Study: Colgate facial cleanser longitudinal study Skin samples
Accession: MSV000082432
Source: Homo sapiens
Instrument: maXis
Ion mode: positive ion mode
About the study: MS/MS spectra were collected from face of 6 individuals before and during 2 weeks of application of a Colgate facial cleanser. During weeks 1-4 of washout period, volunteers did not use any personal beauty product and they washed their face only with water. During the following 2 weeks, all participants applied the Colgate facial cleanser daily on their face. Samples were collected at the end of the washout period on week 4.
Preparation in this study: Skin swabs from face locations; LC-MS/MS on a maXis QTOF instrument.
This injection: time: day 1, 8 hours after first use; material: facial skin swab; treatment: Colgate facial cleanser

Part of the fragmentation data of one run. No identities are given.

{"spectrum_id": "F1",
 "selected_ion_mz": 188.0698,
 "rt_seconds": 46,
 "ms2": [[119.9495, 0.030], [132.1029, 0.032], [142.0624, 0.027], [143.1212, 0.177], [146.0629, 0.156], [146.9603, 0.031], [154.0925, 0.029], [159.9743, 0.038], [160.0827, 0.040], [163.9192, 0.038], [163.9426, 0.037], [170.0630, 0.042], [171.1270, 0.045], [181.9527, 0.140], [181.9802, 0.036], [188.0723, 1.000]]}

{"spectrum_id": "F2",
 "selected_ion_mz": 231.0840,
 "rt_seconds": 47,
 "ms2": [[139.0923, 0.030], [175.1015, 0.042], [210.0320, 0.016], [231.0848, 1.000]]}

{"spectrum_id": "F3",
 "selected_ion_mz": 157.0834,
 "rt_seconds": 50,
 "ms2": [[156.0723, 0.120], [157.0841, 1.000], [157.3752, 0.022]]}

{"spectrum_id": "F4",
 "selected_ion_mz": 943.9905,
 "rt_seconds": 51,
 "ms2": [[256.9776, 0.088], [293.3139, 0.046], [367.0814, 0.048], [405.0582, 0.066], [413.1445, 0.094], [449.0689, 0.145], [470.9281, 0.037], [483.4508, 0.049], [499.9085, 0.042], [500.9118, 0.072], [504.7437, 0.055], [519.9629, 0.055], [613.0162, 0.081], [641.2535, 0.055], [661.2751, 0.067], [697.0063, 0.060], [870.7100, 0.060], [943.9853, 1.000]]}

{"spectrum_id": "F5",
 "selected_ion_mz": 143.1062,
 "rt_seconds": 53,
 "ms2": [[84.0490, 0.114], [84.9588, 0.094], [86.0911, 0.083], [98.9804, 0.073], [107.0819, 0.066], [125.0970, 0.250], [126.0956, 0.108], [143.1041, 1.000]]}

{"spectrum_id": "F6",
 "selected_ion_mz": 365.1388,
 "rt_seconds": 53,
 "ms2": [[164.0260, 0.091], [181.0841, 0.117], [183.0950, 0.183], [188.0662, 0.152], [195.1000, 0.125], [205.1098, 0.172], [238.0755, 0.078], [265.0640, 0.075], [278.0442, 0.091], [280.1157, 0.075], [281.1168, 0.100], [305.1296, 0.075], [337.1583, 0.098], [343.1781, 0.073], [355.1827, 0.082], [360.1778, 0.082], [363.1653, 0.141], [365.1356, 1.000]]}

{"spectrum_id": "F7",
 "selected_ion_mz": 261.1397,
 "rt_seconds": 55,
 "ms2": [[86.0929, 0.093], [111.0807, 0.023], [132.1049, 0.215], [143.1111, 0.115], [167.1096, 0.078], [179.0695, 0.052], [181.1256, 0.078], [183.0693, 0.057], [198.1184, 0.077], [225.1247, 0.109], [243.1355, 0.125], [244.1174, 0.057], [261.1414, 1.000]]}

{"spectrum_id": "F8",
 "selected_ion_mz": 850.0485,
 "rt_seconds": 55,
 "ms2": [[221.9500, 0.081], [225.9323, 0.070], [228.9052, 0.067], [231.1145, 0.068], [236.9519, 0.071], [246.9155, 0.068], [357.9403, 0.070], [388.9744, 0.079], [430.1432, 0.079], [434.9588, 0.068], [473.9590, 0.071], [558.1993, 0.070], [563.9771, 0.155], [573.2361, 0.107], [675.9745, 0.284], [807.9967, 1.000], [809.0104, 0.276], [850.0410, 0.385]]}

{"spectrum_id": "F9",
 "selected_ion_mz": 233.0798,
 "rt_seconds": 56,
 "ms2": [[119.0893, 1.000], [121.0960, 0.660], [141.1290, 0.264], [187.1427, 0.494], [191.9638, 0.637], [193.1233, 0.297], [193.9273, 0.616], [205.1339, 0.527]]}

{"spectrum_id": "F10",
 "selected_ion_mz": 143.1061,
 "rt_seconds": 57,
 "ms2": [[85.0639, 0.125], [97.0645, 0.153], [97.0991, 0.351], [107.0832, 0.216], [113.9613, 0.148], [118.9631, 0.127], [125.0952, 0.320], [131.9679, 0.115], [134.0579, 0.172], [143.1030, 1.000]]}

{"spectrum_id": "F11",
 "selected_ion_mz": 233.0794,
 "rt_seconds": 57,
 "ms2": [[153.0172, 1.000], [175.1264, 0.303], [199.0926, 0.803], [207.0387, 0.833], [215.1478, 0.530], [231.0861, 1.000]]}

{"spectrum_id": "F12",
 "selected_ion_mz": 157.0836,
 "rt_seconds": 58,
 "ms2": [[95.0883, 0.119], [111.0798, 0.095], [125.0011, 0.092], [157.0835, 1.000]]}

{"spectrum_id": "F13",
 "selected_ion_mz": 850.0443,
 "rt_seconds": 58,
 "ms2": [[227.9223, 0.043], [236.9533, 0.040], [259.9298, 0.051], [409.0058, 0.051], [409.9610, 0.051], [417.0246, 0.049], [451.9461, 0.077], [543.9487, 0.118], [544.9484, 0.040], [586.9365, 0.044], [593.2927, 0.044], [656.0005, 0.044], [675.9885, 0.091], [716.1868, 0.041], [808.0071, 1.000], [808.9973, 0.104], [810.0089, 0.053], [850.0521, 0.280]]}

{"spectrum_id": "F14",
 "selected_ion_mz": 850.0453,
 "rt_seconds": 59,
 "ms2": [[184.1031, 0.056], [221.9578, 0.046], [228.9070, 0.055], [236.9614, 0.058], [299.9280, 0.062], [368.9232, 0.062], [391.9416, 0.058], [429.9491, 0.052], [448.0999, 0.043], [452.9382, 0.053], [501.1599, 0.042], [521.9476, 0.041], [543.0781, 0.047], [543.9569, 0.078], [623.4175, 0.044], [675.9866, 0.150], [807.9965, 1.000], [808.9990, 0.097]]}

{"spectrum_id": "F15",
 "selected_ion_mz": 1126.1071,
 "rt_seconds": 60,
 "ms2": [[188.0688, 0.610], [189.0728, 0.032], [190.0760, 0.033], [205.0949, 1.000], [206.0976, 0.155], [207.1044, 0.035], [922.0020, 0.266], [923.0150, 0.104]]}

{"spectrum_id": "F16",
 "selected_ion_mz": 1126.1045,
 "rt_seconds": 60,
 "ms2": [[188.0701, 0.421], [205.0973, 1.000], [206.0999, 0.108], [922.0085, 0.253], [922.9881, 0.042], [923.0403, 0.038]]}

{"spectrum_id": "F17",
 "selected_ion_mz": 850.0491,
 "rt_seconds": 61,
 "ms2": [[183.0598, 0.062], [248.9081, 0.101], [299.9255, 0.069], [314.9518, 0.059], [432.0203, 0.058], [485.0448, 0.064], [494.1060, 0.080], [543.9547, 0.122], [563.9600, 0.092], [655.9772, 0.073], [675.9907, 0.132], [695.9715, 0.088], [767.9979, 0.064], [807.9921, 1.000], [808.9915, 0.201], [809.0298, 0.127], [810.0261, 0.072], [850.0439, 0.372]]}

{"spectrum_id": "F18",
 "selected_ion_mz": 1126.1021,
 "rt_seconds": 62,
 "ms2": [[188.0707, 0.256], [205.0962, 1.000], [206.1009, 0.101], [677.9816, 0.040], [922.0137, 0.228]]}

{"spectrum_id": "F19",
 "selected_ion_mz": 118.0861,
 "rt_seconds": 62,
 "ms2": [[118.0623, 0.259], [118.0866, 1.000], [118.1151, 0.096]]}

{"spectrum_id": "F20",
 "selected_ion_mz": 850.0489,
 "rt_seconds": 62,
 "ms2": [[221.9481, 0.079], [232.9227, 0.092], [235.9791, 0.064], [236.9653, 0.179], [242.8765, 0.063], [267.0135, 0.073], [276.9679, 0.087], [298.9109, 0.061], [339.9302, 0.067], [359.9377, 0.137], [421.0276, 0.082], [433.9277, 0.065], [563.9643, 0.090], [569.0530, 0.063], [808.0004, 1.000], [809.0075, 0.260], [828.0525, 0.077], [850.0471, 0.581]]}

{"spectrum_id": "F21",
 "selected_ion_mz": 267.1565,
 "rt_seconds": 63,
 "ms2": [[110.1013, 0.116], [121.1002, 0.124], [125.1325, 0.111], [205.1942, 0.135], [219.0972, 0.138], [223.1937, 0.090], [250.1272, 0.105], [258.2436, 0.081], [265.2220, 0.151], [267.1544, 1.000]]}

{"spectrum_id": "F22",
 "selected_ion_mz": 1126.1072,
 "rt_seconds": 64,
 "ms2": [[188.0694, 0.392], [189.0769, 0.086], [205.0958, 1.000], [206.0938, 0.079], [922.0078, 0.299], [923.0090, 0.062]]}

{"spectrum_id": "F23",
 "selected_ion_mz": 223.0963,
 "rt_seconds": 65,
 "ms2": [[109.1035, 0.047], [136.9304, 0.091], [137.1296, 0.193], [150.0585, 0.172], [156.9967, 0.186], [157.0732, 0.142], [159.9715, 0.209], [180.0045, 0.203], [183.1010, 0.179], [223.0939, 1.000]]}

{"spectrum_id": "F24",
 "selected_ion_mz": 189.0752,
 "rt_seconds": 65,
 "ms2": [[118.0642, 0.749], [132.1032, 0.329], [143.0745, 0.238], [144.0806, 1.000], [145.9302, 0.286], [146.0592, 0.740], [159.9685, 0.221], [170.0612, 0.234], [171.0962, 0.242], [187.2292, 0.151], [189.0744, 0.809]]}

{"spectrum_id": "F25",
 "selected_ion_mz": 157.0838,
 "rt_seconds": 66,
 "ms2": [[97.0643, 0.161], [110.0690, 0.073], [125.0067, 0.228], [125.0969, 0.158], [139.9629, 0.111], [157.0800, 1.000]]}

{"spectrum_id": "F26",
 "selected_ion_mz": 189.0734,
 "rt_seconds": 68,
 "ms2": [[118.0663, 0.535], [119.0751, 0.358], [143.0717, 0.349], [144.0833, 0.247], [146.0582, 1.000], [163.1145, 0.186], [170.0536, 0.228], [171.1002, 0.121]]}

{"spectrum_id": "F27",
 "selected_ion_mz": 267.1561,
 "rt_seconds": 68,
 "ms2": [[103.0432, 0.157], [125.0599, 0.150], [139.1160, 0.104], [191.0244, 0.137], [194.2019, 0.102], [196.1369, 0.046], [208.0643, 0.244], [226.1907, 0.183], [231.1392, 0.226], [233.2243, 0.157], [247.9313, 0.147], [265.1447, 0.129], [267.1548, 1.000]]}

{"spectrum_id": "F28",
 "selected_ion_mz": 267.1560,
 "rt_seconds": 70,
 "ms2": [[95.0052, 0.100], [109.0993, 0.143], [129.0858, 0.158], [143.1063, 0.130], [164.0746, 0.126], [173.0983, 0.152], [223.0099, 0.087], [227.1995, 0.069], [241.9439, 0.082], [245.0411, 0.091], [249.1528, 0.091], [265.1064, 0.095], [267.1595, 1.000]]}

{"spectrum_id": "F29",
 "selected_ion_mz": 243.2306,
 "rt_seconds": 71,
 "ms2": [[95.0822, 0.268], [155.0698, 0.208], [166.0975, 0.242], [183.0939, 0.299], [199.0605, 0.212], [204.1279, 0.052], [207.0618, 0.160], [207.1352, 0.286], [221.0186, 0.299], [224.1998, 0.208], [226.1780, 0.139], [243.2269, 1.000]]}

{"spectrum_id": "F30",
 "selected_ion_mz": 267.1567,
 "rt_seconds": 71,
 "ms2": [[167.1050, 0.155], [183.0839, 0.138], [189.0723, 0.138], [191.0979, 0.103], [197.0450, 0.149], [197.1843, 0.088], [209.1955, 0.100], [209.2213, 0.092], [237.2236, 0.107], [239.1512, 0.080], [245.0464, 0.107], [249.0749, 0.061], [249.1454, 0.163], [250.1604, 0.190], [265.1380, 0.117], [267.1530, 1.000]]}

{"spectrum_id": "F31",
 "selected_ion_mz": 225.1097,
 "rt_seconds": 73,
 "ms2": [[109.0979, 0.106], [158.9682, 0.209], [159.9662, 0.220], [166.0541, 0.339], [190.1393, 0.228], [207.0496, 0.264], [225.1130, 1.000]]}

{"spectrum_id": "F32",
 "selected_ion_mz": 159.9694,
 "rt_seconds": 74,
 "ms2": [[112.9710, 0.200], [131.9741, 0.522], [159.9729, 1.000]]}

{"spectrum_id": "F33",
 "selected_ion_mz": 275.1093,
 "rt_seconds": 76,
 "ms2": [[188.0729, 0.103], [204.0957, 0.112], [229.0149, 0.066], [239.1164, 0.080], [259.1177, 0.099], [275.1074, 1.000]]}

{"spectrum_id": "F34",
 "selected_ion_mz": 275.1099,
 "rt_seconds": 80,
 "ms2": [[111.1183, 0.223], [143.0716, 0.089], [153.0917, 0.156], [199.0859, 0.107], [210.0860, 0.117], [235.1633, 0.074], [252.0897, 0.131], [256.2268, 0.109], [265.0494, 0.171], [275.1064, 1.000]]}

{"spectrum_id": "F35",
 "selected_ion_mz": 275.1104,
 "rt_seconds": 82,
 "ms2": [[115.8751, 0.090], [129.0538, 0.131], [163.1452, 0.123], [204.9855, 0.079], [211.1085, 0.094], [230.8636, 0.090], [231.0965, 0.133], [233.0572, 0.103], [234.0101, 0.096], [273.0977, 0.029], [275.1101, 1.000]]}

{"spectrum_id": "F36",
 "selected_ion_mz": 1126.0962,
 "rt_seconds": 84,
 "ms2": [[188.0702, 0.418], [189.0730, 0.031], [205.0962, 1.000], [206.1008, 0.094], [922.0069, 0.238], [923.0148, 0.054]]}

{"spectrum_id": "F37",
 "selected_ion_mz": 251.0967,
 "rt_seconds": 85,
 "ms2": [[169.1250, 0.174], [211.9835, 0.154], [223.0565, 0.103], [251.1004, 1.000]]}

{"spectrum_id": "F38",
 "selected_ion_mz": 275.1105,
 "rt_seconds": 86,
 "ms2": [[99.9846, 0.077], [136.0766, 0.107], [178.9755, 0.045], [181.0836, 0.066], [202.0571, 0.073], [247.0803, 0.080], [257.1577, 0.065], [257.2350, 0.122], [259.0693, 0.066], [273.0403, 0.053], [273.1689, 0.077], [275.1106, 1.000]]}

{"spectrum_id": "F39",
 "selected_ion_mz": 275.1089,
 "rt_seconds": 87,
 "ms2": [[141.0688, 0.101], [183.1772, 0.084], [185.1611, 0.109], [203.1411, 0.101], [211.0729, 0.119], [257.0504, 0.138], [260.0979, 0.138], [266.9853, 0.084], [275.1088, 1.000]]}

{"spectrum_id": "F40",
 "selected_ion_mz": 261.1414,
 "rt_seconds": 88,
 "ms2": [[86.0925, 0.248], [109.0624, 0.201], [129.0630, 0.111], [130.0495, 0.164], [132.1019, 1.000], [133.1046, 0.198], [143.1053, 0.393], [158.0796, 0.155], [183.0975, 0.133], [198.1124, 0.675], [199.0424, 0.213], [216.1551, 0.167], [227.0019, 0.155], [230.0128, 0.127], [244.1770, 0.213], [245.1153, 0.272], [245.2380, 0.155], [256.9514, 0.142]]}

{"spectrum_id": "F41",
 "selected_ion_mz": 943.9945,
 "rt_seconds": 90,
 "ms2": [[239.0125, 0.084], [423.0454, 0.079], [501.1664, 0.072], [502.0782, 0.119], [536.9438, 0.047], [565.9582, 0.128], [643.0275, 0.101], [662.6548, 0.073], [688.1696, 0.089], [709.0430, 0.038], [847.1392, 0.065], [848.2643, 0.058], [902.9700, 0.059], [943.9912, 1.000]]}

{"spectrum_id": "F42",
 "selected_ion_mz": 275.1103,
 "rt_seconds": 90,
 "ms2": [[94.9064, 0.069], [132.0897, 0.089], [134.0456, 0.059], [155.0717, 0.086], [181.0853, 0.080], [189.0625, 0.058], [203.1292, 0.067], [221.0057, 0.058], [225.0109, 0.088], [231.1673, 0.060], [247.0550, 0.074], [256.1172, 0.114], [257.2279, 0.063], [258.2564, 0.075], [260.1185, 0.066], [273.2690, 0.106], [275.1089, 1.000]]}

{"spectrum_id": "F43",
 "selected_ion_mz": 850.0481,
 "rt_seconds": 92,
 "ms2": [[245.9263, 0.069], [248.9159, 0.113], [299.9296, 0.230], [319.9337, 0.070], [320.9094, 0.075], [328.9641, 0.054], [338.9296, 0.060], [454.0175, 0.069], [462.0047, 0.094], [563.9617, 0.069], [564.9589, 0.074], [655.9756, 0.055], [675.9752, 0.101], [733.1348, 0.073], [808.0052, 1.000], [809.0328, 0.116], [809.9957, 0.076], [850.0459, 0.319]]}

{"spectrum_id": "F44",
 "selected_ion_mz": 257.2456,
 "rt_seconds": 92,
 "ms2": [[97.0637, 0.336], [135.1130, 0.542], [150.1400, 0.701], [163.1461, 0.411], [177.1170, 0.673], [181.0494, 0.467], [205.1237, 0.561], [220.2119, 0.355], [223.0932, 0.234], [238.2194, 0.336], [239.1429, 1.000], [241.1418, 0.439], [251.9798, 0.215]]}

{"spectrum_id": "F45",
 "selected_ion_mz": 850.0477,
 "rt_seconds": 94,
 "ms2": [[156.0864, 0.072], [212.9090, 0.078], [227.9205, 0.084], [238.9615, 0.056], [261.1116, 0.060], [283.1500, 0.068], [333.9845, 0.071], [344.9288, 0.059], [359.9252, 0.093], [431.9474, 0.063], [491.0767, 0.071], [513.1481, 0.056], [563.9560, 0.104], [675.9843, 0.114], [718.1717, 0.069], [808.0019, 1.000], [809.0027, 0.257], [850.0389, 0.476]]}

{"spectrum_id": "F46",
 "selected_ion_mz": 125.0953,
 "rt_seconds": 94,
 "ms2": [[83.9330, 0.055], [125.0940, 1.000]]}

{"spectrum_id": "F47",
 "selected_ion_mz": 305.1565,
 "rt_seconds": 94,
 "ms2": [[95.0835, 0.090], [107.0664, 0.237], [133.0828, 0.168], [151.0347, 0.373], [189.0790, 0.108], [191.0523, 0.122], [191.1708, 0.168], [198.8846, 0.219], [227.1443, 0.047], [235.9909, 0.298], [236.0288, 0.151], [245.0729, 0.151], [263.0796, 0.151], [273.1125, 0.165], [301.1634, 0.208], [303.1309, 0.190], [305.1535, 1.000]]}

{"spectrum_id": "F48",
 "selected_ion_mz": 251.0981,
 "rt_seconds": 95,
 "ms2": [[95.0808, 0.300], [133.9663, 0.061], [152.0630, 0.230], [167.1078, 0.144], [232.9919, 0.147], [251.0958, 1.000]]}

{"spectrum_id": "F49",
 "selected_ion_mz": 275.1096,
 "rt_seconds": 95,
 "ms2": [[76.0375, 0.108], [139.0791, 0.142], [166.9768, 0.104], [223.1023, 0.098], [230.1358, 0.056], [253.0058, 0.076], [256.1486, 0.074], [257.1387, 0.083], [257.2541, 0.098], [258.2406, 0.074], [275.1063, 1.000]]}

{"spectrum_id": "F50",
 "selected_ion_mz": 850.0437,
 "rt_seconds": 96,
 "ms2": [[194.1218, 0.055], [206.9867, 0.100], [229.1598, 0.106], [248.9180, 0.083], [299.9238, 0.075], [388.1668, 0.058], [425.0884, 0.066], [438.7211, 0.061], [471.1781, 0.061], [471.9460, 0.073], [472.8040, 0.071], [563.9670, 0.118], [655.9631, 0.058], [675.9828, 0.132], [794.0454, 0.077], [807.9958, 1.000], [809.0068, 0.204], [850.0542, 0.308]]}

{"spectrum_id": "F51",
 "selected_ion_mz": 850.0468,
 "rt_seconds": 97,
 "ms2": [[245.9411, 0.102], [247.8993, 0.071], [250.8724, 0.060], [351.0465, 0.055], [361.1104, 0.067], [383.0393, 0.056], [452.9284, 0.056], [475.1168, 0.056], [526.6911, 0.068], [543.9728, 0.085], [563.9492, 0.053], [575.0192, 0.058], [607.2951, 0.081], [655.9628, 0.073], [675.9840, 0.188], [693.9861, 0.073], [808.0009, 1.000], [809.0030, 0.188]]}

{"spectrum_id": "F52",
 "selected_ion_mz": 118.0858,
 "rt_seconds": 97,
 "ms2": [[91.0536, 0.132], [118.0856, 1.000]]}

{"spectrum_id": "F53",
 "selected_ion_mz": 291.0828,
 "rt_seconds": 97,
 "ms2": [[120.0833, 0.203], [123.0442, 0.274], [125.0652, 0.264], [132.1029, 0.335], [139.0376, 0.608], [139.1121, 0.151], [149.0811, 0.231], [165.1253, 0.288], [169.0467, 0.321], [188.0742, 0.255], [207.0665, 0.264], [231.0641, 0.231], [233.0755, 0.241], [247.0966, 0.509], [262.0389, 0.160], [271.2618, 0.203], [289.0886, 0.443], [291.0857, 1.000]]}

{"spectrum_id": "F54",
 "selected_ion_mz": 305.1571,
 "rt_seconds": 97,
 "ms2": [[137.0603, 0.086], [138.0561, 0.052], [143.0831, 0.096], [174.0919, 0.158], [201.1120, 0.094], [245.1213, 0.210], [257.1440, 0.174], [269.0973, 0.101], [269.2143, 0.083], [271.2309, 0.132], [275.1724, 0.096], [281.0230, 0.088], [288.1487, 0.130], [303.0781, 0.146], [303.1341, 0.205], [303.1926, 0.171], [305.1590, 1.000]]}

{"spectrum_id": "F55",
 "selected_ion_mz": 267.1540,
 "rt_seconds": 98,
 "ms2": [[109.0650, 0.489], [159.0824, 0.557], [166.0836, 0.557], [179.1052, 0.875], [183.1070, 0.773], [189.0885, 0.421], [191.1430, 0.966], [207.1115, 0.477], [214.0733, 0.557], [221.0867, 0.511], [227.2034, 1.000], [231.1277, 0.739], [233.2232, 0.682], [237.2321, 0.841], [249.1565, 0.625], [262.0016, 0.591], [263.9241, 0.511], [265.0927, 0.614]]}

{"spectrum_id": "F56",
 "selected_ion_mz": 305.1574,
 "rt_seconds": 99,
 "ms2": [[97.0652, 0.197], [137.0571, 0.409], [152.9986, 0.179], [168.0712, 0.123], [173.0408, 0.043], [209.0753, 0.087], [265.0392, 0.090], [285.1195, 0.182], [288.1608, 0.156], [303.0787, 0.125], [303.1452, 0.169], [305.1554, 1.000]]}

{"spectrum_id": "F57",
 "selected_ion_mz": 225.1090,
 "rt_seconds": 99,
 "ms2": [[93.0680, 0.092], [125.0610, 0.097], [149.0981, 0.070], [158.1642, 0.092], [167.1027, 0.096], [183.0944, 0.174], [196.1366, 0.117], [207.1390, 0.057], [225.1058, 1.000]]}

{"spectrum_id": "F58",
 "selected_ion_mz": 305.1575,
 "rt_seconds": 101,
 "ms2": [[120.0827, 0.791], [137.0572, 1.000], [138.0672, 0.591], [151.0957, 0.365], [153.0369, 0.452], [173.0908, 0.548], [223.1105, 0.174], [223.1396, 0.322], [229.1115, 0.522], [259.0919, 0.644], [285.2809, 0.426], [286.0902, 0.522], [303.1482, 0.461]]}

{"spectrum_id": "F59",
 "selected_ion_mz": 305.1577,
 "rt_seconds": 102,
 "ms2": [[93.0702, 0.113], [95.0845, 0.106], [112.0872, 0.105], [113.0695, 0.115], [151.0330, 0.045], [167.1003, 0.040], [281.0871, 0.062], [298.8774, 0.057], [303.0842, 0.062], [303.1945, 0.102], [305.1539, 1.000]]}

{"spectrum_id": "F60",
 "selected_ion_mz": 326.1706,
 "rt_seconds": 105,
 "ms2": [[89.0580, 0.381], [110.0714, 0.174], [124.0837, 0.194], [156.0708, 0.182], [157.0836, 0.283], [175.0794, 0.397], [181.0862, 0.263], [211.1480, 0.206], [214.1170, 0.275], [221.1340, 0.235], [248.1809, 0.166], [249.0716, 0.186], [264.1628, 0.348], [265.1553, 0.211], [266.1367, 0.211], [279.1880, 0.215], [285.2697, 0.190], [326.1693, 1.000]]}
